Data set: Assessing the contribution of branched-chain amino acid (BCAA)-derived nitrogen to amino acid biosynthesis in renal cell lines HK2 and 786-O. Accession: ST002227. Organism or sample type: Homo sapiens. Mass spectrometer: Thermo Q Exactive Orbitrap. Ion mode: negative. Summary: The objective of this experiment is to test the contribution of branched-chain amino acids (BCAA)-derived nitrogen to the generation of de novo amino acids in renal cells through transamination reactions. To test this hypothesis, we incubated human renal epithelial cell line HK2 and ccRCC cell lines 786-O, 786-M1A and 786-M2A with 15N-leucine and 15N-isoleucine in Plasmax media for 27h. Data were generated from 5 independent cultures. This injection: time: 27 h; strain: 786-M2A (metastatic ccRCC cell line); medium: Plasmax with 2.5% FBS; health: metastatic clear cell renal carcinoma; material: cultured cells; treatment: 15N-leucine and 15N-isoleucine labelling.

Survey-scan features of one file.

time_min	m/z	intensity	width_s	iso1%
1.41	373.165	1.2e5	9	-
1.41	223.798	1.0e5	28	-
1.41	644.318	8.9e4	8	-
1.41	490.255	8.9e4	9	-
1.41	291.199	8.4e4	10	-
1.41	469.308	8.2e4	8	-
1.41	354.247	8.0e4	5	-
1.41	305.215	7.7e4	5	-
1.41	251.148	7.6e4	18	-
1.41	437.245	7.6e4	5	-
1.41	357.183	7.5e4	8	-
1.41	339.253	7.4e4	6	-
1.41	329.248	7.2e4	8	-
1.41	530.250	7.1e4	7	-
1.41	221.800	6.9e4	38	-
1.41	467.228	5.7e4	8	-
1.44	722.513	9.0e5	13	41
1.44	744.553	3.9e5	13	41
1.44	716.523	3.5e5	13	43
1.44	714.508	3.1e5	12	45
1.44	740.523	2.5e5	12	47
1.44	700.528	2.3e5	12	39
1.44	687.411	2.0e5	9	38
1.44	269.248	1.8e5	12	-
1.44	671.416	1.8e5	9	46
1.44	726.543	1.8e5	13	52
1.44	116.934	1.5e5	101	-
1.44	299.259	1.3e5	10	-
1.44	253.217	1.2e5	12	-
1.44	248.079	1.2e5	10	-
1.44	136.863	1.1e5	19	-
1.44	328.231	1.0e5	8	-
1.44	337.054	9.6e4	9	-
1.44	685.395	8.2e4	9	-
1.44	225.222	7.7e4	5	-
1.44	305.248	7.4e4	10	-
1.44	728.558	7.0e4	16	-
1.44	546.246	7.0e4	6	-
1.44	727.442	5.9e4	5	-
1.44	495.259	5.8e4	5	-
1.46	227.201	6.0e5	9	19
1.46	251.095	6.0e5	8	-
1.46	313.078	5.2e5	10	16
1.46	209.085	5.1e5	8	-
1.46	599.358	4.3e5	10	42
1.46	653.405	2.7e5	9	48
1.46	699.496	2.3e5	18	60
1.46	673.480	2.2e5	14	44
1.46	671.465	2.0e5	13	40
1.46	241.217	1.8e5	10	-
1.46	284.223	1.8e5	8	-
1.46	402.134	1.8e5	13	-
1.46	291.079	1.7e5	9	-
1.46	297.243	1.6e5	12	-
1.46	645.450	1.4e5	15	39
1.46	271.227	1.4e5	9	-
1.46	257.175	1.4e5	9	-
1.46	728.523	1.2e5	9	-
1.46	283.146	1.0e5	10	-
1.46	379.155	1.0e5	10	-
1.46	364.151	9.8e4	9	-
1.46	635.478	9.7e4	9	-
1.46	688.492	9.0e4	13	-
1.46	305.188	8.8e4	8	-
1.46	698.512	8.5e4	12	-
1.46	730.538	8.2e4	13	-
1.46	669.401	8.1e4	10	-
1.46	301.202	7.9e4	10	-
1.46	535.520	7.3e4	8	-
1.46	697.480	7.0e4	17	-
1.46	389.254	6.4e4	6	-
1.48	199.170	5.9e5	12	13
1.48	132.868	4.3e5	26	-
1.48	309.171	3.1e5	12	19
1.48	277.180	2.7e5	10	22
1.48	349.144	2.5e5	9	22
1.48	134.865	2.3e5	25	-
1.48	357.149	2.2e5	12	29
1.48	244.137	1.7e5	8	-
1.48	239.129	1.5e5	12	-
1.48	420.145	1.3e5	13	-
1.48	285.134	1.3e5	12	-
1.48	373.045	1.2e5	12	-
1.48	225.071	1.1e5	6	-
1.48	285.207	1.0e5	10	-
1.48	287.105	9.9e4	9	-
1.48	255.123	9.2e4	13	-
1.48	410.157	8.2e4	8	-
1.48	291.100	7.7e4	5	-
1.48	315.253	7.1e4	8	-
1.48	279.160	6.9e4	16	-
1.48	345.228	6.6e4	9	-
1.48	197.154	5.5e4	6	-
1.50	114.936	3.3e5	98	-
1.50	365.139	3.0e5	9	32
1.50	378.167	2.7e5	10	-
1.50	127.897	2.5e5	27	-
1.50	423.238	2.4e5	10	-
1.50	223.110	1.8e5	6	-
1.50	240.058	1.6e5	12	-
